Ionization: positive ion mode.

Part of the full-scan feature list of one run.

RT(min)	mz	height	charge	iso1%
4.19	393.224	1.1e4	-	-
4.20	231.907	6.3e3	-	-
4.20	213.146	5.5e3	-	-
4.21	758.568	5.0e3	-	-
4.21	357.137	4.5e3	-	-
4.21	487.153	4.0e3	-	-
4.22	255.942	9.0e3	-	-
4.22	266.174	5.5e3	-	-
4.23	447.109	1.6e4	-	-
4.23	431.347	1.1e4	-	-
4.23	206.036	8.2e3	-	-
4.23	409.152	8.0e3	-	-
4.23	449.103	5.8e3	-	-
4.23	415.161	5.6e3	-	-
4.23	226.178	5.3e3	-	-
4.24	307.182	3.9e3	-	-
4.25	126.990	4.0e3	-	-
4.28	479.143	3.4e4	1	17
4.28	255.945	9.9e3	-	-
4.28	470.136	5.0e3	-	-
4.28	472.134	4.7e3	-	-
4.29	202.216	1.1e4	-	-
4.29	290.075	9.2e3	-	-
4.31	353.228	4.3e3	-	-
4.32	262.113	6.8e3	-	-
4.32	236.999	5.9e3	-	-
4.32	126.989	3.9e3	-	-
4.35	262.236	1.5e4	-	-
4.35	199.182	1.5e4	1	10
4.37	237.002	5.6e3	-	-
4.38	488.295	5.7e3	-	-
4.38	412.284	2.3e4	1	29
4.38	430.294	1.6e4	1	30
4.38	504.261	8.1e3	1	29
4.39	252.636	1.1e4	-	-
4.39	226.218	3.9e3	-	-
4.39	244.225	3.9e3	-	-
4.40	245.138	4.2e3	-	-
4.40	163.074	4.1e3	-	-
4.41	246.151	7.5e3	-	-
4.41	236.999	5.8e3	-	-
4.41	216.098	5.6e3	-	-
4.41	115.963	4.3e3	-	-
4.42	126.994	4.5e3	-	-
4.43	255.942	9.9e3	-	-
4.43	210.186	4.7e3	-	-
4.46	758.571	3.8e3	-	-
4.47	786.592	4.8e3	-	-
4.48	218.151	5.5e3	-	-
4.48	177.952	5.0e3	-	-
4.51	627.533	3.9e3	-	-
4.51	188.918	1.2e4	-	-
4.51	231.907	7.8e3	-	-
4.51	280.096	7.3e3	-	-
4.51	273.951	3.9e3	-	-
4.55	255.945	1.2e4	-	-
4.55	181.122	4.2e3	-	-
4.55	160.984	7.9e3	-	-
4.57	557.219	1.2e4	1	27
4.57	786.600	4.6e3	-	-
4.58	360.274	4.5e3	-	-
4.59	916.378	5.6e3	-	-
4.60	287.173	7.8e3	-	-
4.60	916.463	5.7e3	-	-
4.60	916.648	4.1e3	-	-
4.61	239.966	7.9e3	-	-
4.62	231.907	6.6e3	-	-
4.63	367.135	7.0e3	1	18
4.64	218.151	4.8e3	-	-
4.65	250.177	1.5e4	-	-
4.66	255.945	1.1e4	-	-
4.66	301.074	5.1e3	-	-
4.68	255.942	1.1e4	-	-
4.68	237.002	5.5e3	-	-
4.70	271.188	1.0e4	-	-
4.71	782.564	1.1e4	1	43
4.72	223.063	4.5e3	-	-
4.73	292.150	1.7e4	1	16
4.73	808.578	5.3e3	1	39
4.74	292.153	1.7e4	1	16
4.75	255.010	3.9e3	-	-
4.76	156.040	9.7e3	2	18
4.76	236.999	6.6e3	-	-
4.76	761.587	4.6e3	-	-
4.77	177.952	5.0e3	-	-
4.77	786.593	4.3e3	1	51
4.78	167.548	5.0e3	-	-
4.78	206.189	3.8e3	-	-
4.78	359.289	5.0e3	-	-
4.83	353.156	8.7e3	-	-
4.84	355.263	7.3e3	1	27
4.84	231.907	6.8e3	-	-
4.86	255.945	1.1e4	-	-
4.86	239.966	8.8e3	-	-
4.86	215.089	4.8e3	-	-
4.86	218.151	4.8e3	-	-
4.86	309.130	1.8e4	1	14
4.87	272.936	8.1e3	-	-
4.87	786.601	5.1e3	-	-
4.89	350.139	4.3e3	-	-
